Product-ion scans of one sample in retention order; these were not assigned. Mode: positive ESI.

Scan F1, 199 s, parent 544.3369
m_z: [86.059,104.073,105.075,124.969,146.953,184.049,185.053,337.262,483.244,484.248,505.225,526.324,542.317,544.334]
intensity: [5,22,2,7,4,100,3,4,19,6,2,3,2,10]

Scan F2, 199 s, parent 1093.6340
m_z: [104.073,184.049,520.338,521.338,522.340,542.319,550.327,568.337,569.341,570.349,571.358]
intensity: [11,28,9,5,3,2,6,100,33,15,4]

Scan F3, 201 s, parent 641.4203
m_z: [133.070,145.073,149.068,151.048,157.075,159.090,165.066,171.092,183.093,197.110,203.121,207.115,209.111,215.122,221.133,549.355,550.360,641.421]
intensity: [33,36,42,41,45,36,67,40,36,36,65,35,31,50,72,100,33,95]

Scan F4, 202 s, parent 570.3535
m_z: [86.059,104.073,124.969,184.049,185.053,258.095,552.342,570.354]
intensity: [5,19,7,100,6,3,3,10]

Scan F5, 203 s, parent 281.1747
m_z: [105.036,119.053,128.031,129.039,141.041,143.056,155.059,156.067,169.076,171.092,182.084,183.090,184.101,193.079,207.095,218.088,219.094,233.115]
intensity: [43,59,48,37,55,95,61,75,100,35,37,35,82,36,38,42,35,67]

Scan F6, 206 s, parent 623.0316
m_z: [287.929,289.929,331.945,351.948,393.962,395.959,413.969,415.966,455.981,457.976,475.989,477.985,540.004,541.005,558.014,607.260,621.231,623.033]
intensity: [6,6,11,7,27,5,10,12,17,9,21,32,90,14,34,7,5,100]

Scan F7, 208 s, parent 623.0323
m_z: [289.929,292.909,331.942,351.950,353.948,393.962,395.960,413.969,415.964,455.982,457.975,475.990,477.984,540.003,541.005,558.013,559.017,623.032]
intensity: [4,4,8,5,4,20,5,13,13,14,5,22,34,87,12,32,4,100]

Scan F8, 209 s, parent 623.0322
m_z: [289.928,331.939,351.951,353.943,393.961,413.970,415.964,455.983,457.977,475.988,477.984,540.003,541.003,558.012,575.229,593.238,607.256,623.033]
intensity: [7,11,9,6,20,11,10,16,7,18,35,86,13,29,9,6,15,100]

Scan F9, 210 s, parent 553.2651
m_z: [91.019,95.051,121.070,133.071,135.086,137.104,147.089,151.121,161.108,217.175,230.971,235.188,236.189,248.986,305.200,309.230,325.222,550.618]
intensity: [10,8,18,18,20,18,9,10,10,62,10,100,20,11,11,22,61,10]

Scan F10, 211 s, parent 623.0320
m_z: [125.960,289.928,290.914,331.941,333.935,351.950,373.957,391.968,393.962,413.968,415.965,455.981,475.988,477.986,540.004,541.009,558.016,623.031]
intensity: [5,5,4,9,5,7,5,5,22,12,12,18,15,36,88,10,30,100]

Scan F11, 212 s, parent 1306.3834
m_z: [576.162,577.168,593.167,594.167,595.171,609.197,611.175,612.177,621.163,622.165,635.176,636.181,653.191,654.193,655.192,671.201,672.201,673.202]
intensity: [29,24,100,50,22,10,22,11,35,19,37,21,68,46,15,41,15,12]

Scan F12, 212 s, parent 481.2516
m_z: [81.031,93.034,95.050,98.949,105.035,107.052,109.067,119.057,123.085,133.069,154.985,172.995,184.049,235.187,247.040,309.230,310.233,311.243]
intensity: [12,4,6,8,5,3,13,4,10,3,10,17,3,5,3,100,23,4]

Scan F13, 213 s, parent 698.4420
m_z: [184.050,523.456,551.182,566.177,577.165,579.174,594.169,595.172,596.172,597.172,603.221,622.158,635.189,635.247,636.240,651.247,664.242,669.251]
intensity: [100,5,5,6,9,5,23,16,10,5,6,9,5,15,7,6,6,6]

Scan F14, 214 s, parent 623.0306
m_z: [125.960,269.919,289.930,331.941,351.949,353.945,393.962,413.970,415.963,455.981,475.987,477.983,478.986,540.004,541.008,558.014,591.220,623.032]
intensity: [6,6,7,12,6,7,22,13,12,19,24,48,6,99,16,33,7,100]

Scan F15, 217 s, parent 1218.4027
m_z: [532.171,533.176,534.178,549.175,550.178,551.179,565.206,567.186,568.186,591.188,592.195,593.193,609.199,610.203,611.205,612.205,627.206,628.212]
intensity: [29,25,10,100,46,32,8,13,7,41,16,12,47,32,17,7,11,9]

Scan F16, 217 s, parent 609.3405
m_z: [297.107,477.186,479.199,503.173,504.180,505.170,506.180,521.170,531.173,532.166,533.173,549.173,550.175,551.178,552.190,581.239,607.323,609.339]
intensity: [2,3,1,2,1,3,1,1,2,1,3,11,6,3,1,7,7,100]

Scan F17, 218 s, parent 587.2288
m_z: [177.104,207.080,263.148,481.193,482.200,483.211,484.221,485.225,499.216,511.213,512.212,513.228,527.205,528.208,543.241,544.240,545.248,587.227]
intensity: [16,7,9,9,12,24,16,15,7,14,10,8,15,8,13,8,8,100]

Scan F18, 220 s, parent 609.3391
m_z: [121.033,177.102,459.214,519.244,520.242,532.239,533.231,549.251,550.243,551.246,563.269,579.223,579.253,591.260,592.261,606.419,607.325,609.340]
intensity: [2,3,2,6,2,3,2,6,2,2,2,2,2,13,5,2,6,100]

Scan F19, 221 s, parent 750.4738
m_z: [124.968,146.952,184.049,185.052,237.091,237.209,483.226,521.450,543.231,569.454,587.227,588.232,589.241,590.249,693.450,750.476]
intensity: [5,10,100,8,2,2,2,3,5,6,60,27,21,8,6,3]

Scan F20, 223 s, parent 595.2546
m_z: [121.071,434.199,435.213,462.203,463.202,464.217,507.200,507.231,508.235,521.211,525.240,535.230,536.236,537.237,539.225,567.256,568.263,595.255]
intensity: [2,3,2,3,4,3,4,4,3,3,2,37,14,4,14,8,4,100]

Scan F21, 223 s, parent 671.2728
m_z: [171.112,184.050,507.241,513.172,567.261,568.263,587.217,595.259,599.283,600.215,600.292,615.247,616.248,617.247,637.265,639.252,669.295,671.275]
intensity: [7,21,5,8,11,9,5,8,13,5,8,100,31,7,5,10,5,15]

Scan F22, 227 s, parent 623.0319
m_z: [269.919,289.927,331.944,351.950,353.948,373.953,393.961,395.959,413.968,415.964,455.984,475.990,477.984,540.004,541.007,558.014,561.249,623.033]
intensity: [5,6,12,15,9,8,30,5,21,15,27,30,38,100,20,47,5,99]

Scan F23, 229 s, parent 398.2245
m_z: [148.015,148.996,149.999,164.045,167.006,184.050,224.050,239.075,240.044,240.083,241.083,252.047,266.066,267.067,268.079,269.091,369.186,398.227]
intensity: [5,100,12,10,9,11,11,11,5,55,10,13,24,19,28,12,9,45]

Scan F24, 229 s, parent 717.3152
m_z: [537.247,538.251,547.468,565.241,581.239,582.244,596.264,597.269,598.273,599.275,624.256,641.257,656.279,683.272,684.274,685.280,715.300,717.308]
intensity: [10,12,8,9,28,16,19,54,21,11,10,11,8,27,11,10,100,31]

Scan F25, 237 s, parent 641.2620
m_z: [479.240,480.242,493.254,494.257,523.233,537.248,538.250,547.231,548.237,551.262,552.270,553.274,554.279,579.259,580.264,607.254,608.256,639.282]
intensity: [13,7,9,5,6,17,5,6,5,17,100,41,7,14,6,10,5,41]

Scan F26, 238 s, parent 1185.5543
m_z: [555.220,587.229,588.231,589.243,590.243,591.246,593.275,594.277,595.272,601.230,603.228]
intensity: [4,61,13,19,6,5,100,61,7,4,10]

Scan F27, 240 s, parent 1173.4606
m_z: [587.227,588.232,589.239,590.241,593.272,594.275]
intensity: [100,30,16,2,24,9]

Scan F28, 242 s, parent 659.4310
m_z: [109.068,119.054,135.051,147.052,149.069,157.073,159.054,159.089,161.070,171.091,173.108,199.126,213.107,215.121,537.249,581.274,597.274,613.301]
intensity: [100,23,32,37,29,37,39,29,25,32,21,23,34,26,22,23,26,30]

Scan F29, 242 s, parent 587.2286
m_z: [455.216,456.222,481.197,482.203,483.212,484.217,485.222,499.208,500.213,511.210,512.211,513.222,527.204,528.209,529.217,543.236,544.240,587.229]
intensity: [10,4,4,6,19,13,4,4,6,19,9,4,15,8,4,17,6,100]

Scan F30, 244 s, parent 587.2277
m_z: [455.215,456.224,481.198,482.205,483.211,484.216,485.225,496.187,500.219,511.206,512.209,527.203,528.208,543.238,544.240,545.250,585.259,587.227]
intensity: [7,7,5,6,13,8,5,6,4,15,7,16,7,18,13,5,4,100]

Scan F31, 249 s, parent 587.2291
m_z: [455.218,456.220,481.197,482.209,483.213,484.222,485.226,496.176,499.206,500.222,511.211,512.208,527.204,528.204,543.233,544.243,545.244,587.228]
intensity: [5,10,5,6,18,13,5,4,7,6,21,4,13,12,15,6,4,100]

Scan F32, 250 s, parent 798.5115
m_z: [86.060,124.969,146.954,184.049,185.053,591.442,613.423,614.427,615.432,737.419,738.416,796.491,796.557,798.508]
intensity: [4,3,11,100,7,5,16,7,2,7,2,6,3,2]

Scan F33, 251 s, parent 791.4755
m_z: [91.002,133.071,146.954,184.050,185.055,243.066,305.198,306.202,467.253,489.242,490.246,491.244,543.289,544.290,545.291,613.422,737.419,791.474]
intensity: [1,1,2,21,1,1,2,1,1,25,7,1,9,4,1,5,2,100]

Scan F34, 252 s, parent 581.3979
m_z: [119.055,133.070,143.057,145.072,151.048,157.075,159.090,165.065,171.090,173.108,183.093,185.108,197.109,203.120,209.112,221.134,489.331,581.397]
intensity: [40,48,35,36,42,62,44,77,49,45,54,38,41,35,51,50,100,85]

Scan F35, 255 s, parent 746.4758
m_z: [86.059,121.069,146.954,147.957,164.966,184.050,312.250,433.166,541.421,542.427,563.405,564.411,565.411,687.404,688.408,689.403,744.481,746.476]
intensity: [9,7,79,3,11,76,3,4,35,12,100,38,9,57,21,4,4,45]

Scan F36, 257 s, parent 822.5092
m_z: [86.059,107.051,119.054,146.954,164.965,184.050,185.051,333.232,461.203,617.455,618.459,639.440,640.440,641.456,763.435,764.437,765.443,822.511]
intensity: [7,3,3,52,4,35,4,5,9,12,4,100,51,7,42,19,3,26]

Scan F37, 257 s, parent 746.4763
m_z: [86.060,146.953,164.965,184.049,185.053,541.424,563.405,564.410,687.404,688.401,743.474,744.475,746.474]
intensity: [2,16,2,100,5,4,17,6,9,2,17,11,8]

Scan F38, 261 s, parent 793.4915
m_z: [91.003,131.055,184.050,203.031,243.068,307.213,308.216,325.203,469.276,491.257,492.261,493.264,543.289,544.293,545.292,791.497,793.490]
intensity: [1,1,4,1,1,1,1,1,1,21,7,2,10,3,1,1,100]

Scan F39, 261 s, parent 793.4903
m_z: [93.034,96.994,127.008,184.050,194.978,243.068,305.203,307.215,308.218,489.248,491.257,492.264,493.258,543.290,544.292,545.305,546.306,793.491]
intensity: [1,1,1,5,1,1,1,2,2,1,22,6,1,11,3,2,1,100]

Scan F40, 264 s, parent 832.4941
m_z: [120.934,163.983,184.049,185.053,186.053,385.267,461.200,487.219,669.491,670.496,691.472,692.475,693.474,709.481,789.451,790.455,791.454,832.494]
intensity: [30,55,44,5,6,5,5,5,15,7,100,44,12,6,32,15,5,34]

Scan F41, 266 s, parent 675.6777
m_z: [111.083,121.069,125.066,128.076,135.088,149.103,156.111,170.130,212.179,223.187,226.195,240.210,282.265,303.289,321.301,322.309,338.331,339.333]
intensity: [4,4,4,4,5,9,8,4,4,4,5,4,4,18,27,5,100,25]

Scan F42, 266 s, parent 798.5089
m_z: [86.058,146.953,164.967,184.049,309.230,310.230,437.200,593.458,594.460,615.438,616.441,617.445,739.434,740.436,741.438,795.509,796.510,798.509]
intensity: [8,51,5,51,7,3,6,17,9,100,38,9,40,17,4,8,7,41]

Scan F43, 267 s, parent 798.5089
m_z: [81.031,86.058,146.954,164.966,184.050,309.232,437.197,593.457,594.461,615.439,616.440,617.444,739.433,740.439,741.441,795.504,796.508,798.510]
intensity: [2,10,58,5,37,6,5,19,9,100,38,8,44,18,3,2,5,36]

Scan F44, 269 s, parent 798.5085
m_z: [86.059,146.954,164.966,184.049,309.228,437.196,493.271,593.457,594.460,615.438,616.441,617.443,739.435,740.435,741.442,795.505,796.510,798.509]
intensity: [7,69,6,82,6,4,5,22,5,100,41,12,43,23,6,31,24,53]

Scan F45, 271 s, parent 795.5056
m_z: [121.032,121.071,146.954,164.969,181.100,184.051,199.110,309.230,493.272,543.289,544.302,593.454,615.440,616.442,617.449,739.436,740.435,795.506]
intensity: [3,3,31,5,7,22,9,4,26,14,3,9,57,21,3,22,9,100]

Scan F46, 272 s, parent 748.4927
m_z: [86.060,88.076,93.034,146.953,164.968,184.050,311.246,435.181,543.439,544.440,565.421,566.423,567.432,689.414,690.420,693.451,746.490,748.493]
intensity: [10,4,4,89,8,71,4,7,39,12,100,43,8,55,22,4,7,55]

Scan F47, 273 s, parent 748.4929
m_z: [86.060,135.086,146.954,164.966,184.050,311.248,435.182,493.276,543.438,544.442,565.421,566.425,567.427,689.415,690.419,745.484,746.490,748.492]
intensity: [16,5,100,10,55,6,10,5,44,18,91,48,9,40,25,35,16,45]

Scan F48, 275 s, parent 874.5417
m_z: [86.059,119.054,131.053,146.954,184.049,385.264,487.217,513.237,524.311,669.487,670.495,691.471,692.474,693.471,815.468,816.469,817.476,874.541]
intensity: [6,2,2,30,4,5,5,9,3,9,3,100,41,14,43,21,5,34]

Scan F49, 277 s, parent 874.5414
m_z: [86.059,135.089,146.953,164.967,181.056,184.051,385.267,513.227,593.282,669.492,670.479,691.471,692.471,693.479,815.468,816.467,817.462,874.539]
intensity: [5,7,45,6,6,6,7,4,4,7,6,100,38,13,48,15,5,44]

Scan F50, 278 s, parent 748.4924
m_z: [86.059,124.968,146.955,164.968,184.050,185.052,311.244,543.437,544.442,565.419,566.427,689.418,690.420,746.477,748.488]
intensity: [3,4,18,3,100,3,3,8,2,19,10,9,7,3,7]

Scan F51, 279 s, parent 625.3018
m_z: [455.975,463.212,475.989,477.987,491.204,492.203,522.264,540.005,541.010,551.263,552.268,558.013,578.250,579.254,593.272,622.027,623.030,625.302]
intensity: [3,5,4,7,5,3,4,13,3,19,7,4,10,5,4,100,30,22]

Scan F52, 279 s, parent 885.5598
m_z: [285.226,311.248,470.273,547.472,610.266,631.332,632.327,657.351,658.356,723.495,883.620,885.558]
intensity: [4,4,3,4,4,7,5,10,6,4,4,100]

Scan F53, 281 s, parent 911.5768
m_z: [96.991,163.036,311.243,312.247,365.098,495.281,548.473,630.230,631.234,657.294,657.347,658.353,749.530,908.531,911.577]
intensity: [1,1,3,2,1,1,1,1,1,1,14,4,1,1,100]

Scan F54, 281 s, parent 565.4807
m_z: [81.033,93.034,97.065,109.071,111.047,121.069,135.088,137.099,149.106,237.206,283.265,310.298,311.245,312.248,313.257,547.472,548.482,549.476]
intensity: [4,3,5,5,3,8,11,3,6,8,3,7,100,20,6,18,3,3]

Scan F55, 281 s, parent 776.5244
m_z: [86.059,124.969,146.954,164.966,184.050,185.053,311.245,461.199,569.455,570.459,591.438,592.441,593.446,715.433,716.436,717.437,774.505,776.524]
intensity: [8,2,39,4,100,6,3,4,12,7,46,24,4,29,16,3,25,7]

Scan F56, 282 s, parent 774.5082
m_z: [86.059,146.954,164.966,184.049,311.241,439.218,461.196,569.453,570.454,591.437,592.443,593.439,715.432,716.440,717.448,771.505,772.505,774.507]
intensity: [11,73,9,100,5,6,7,24,8,98,35,6,43,18,6,12,8,48]

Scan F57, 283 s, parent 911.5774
m_z: [655.328,657.361,659.374,909.664,911.576]
intensity: [6,2,3,2,100]

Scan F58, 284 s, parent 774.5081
m_z: [86.059,146.954,161.107,164.966,184.050,185.055,311.241,461.198,569.456,570.457,591.438,592.439,593.442,715.434,716.438,717.442,771.494,774.510]
intensity: [12,78,4,6,92,6,6,7,34,9,100,32,12,55,25,5,4,60]

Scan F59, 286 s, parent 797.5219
m_z: [96.993,146.956,184.049,237.203,311.247,312.251,473.306,495.289,496.289,497.298,543.288,544.294,545.298,615.435,617.454,635.468,739.436,797.521]
intensity: [1,1,19,1,2,1,1,21,6,2,7,3,1,1,1,1,1,100]

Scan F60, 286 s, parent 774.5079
m_z: [86.058,146.954,164.965,184.049,267.193,285.202,311.245,312.249,569.456,570.461,591.437,592.444,593.445,613.485,715.433,716.437,717.442,774.508]
intensity: [7,77,9,100,7,6,65,14,23,10,91,36,12,6,39,14,9,49]

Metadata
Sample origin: Pseudo-nitzschia multistriata
MS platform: impact HD
Sample: material: cells (endometabolome)
Dataset: Pseudo-nitzschia multistriata
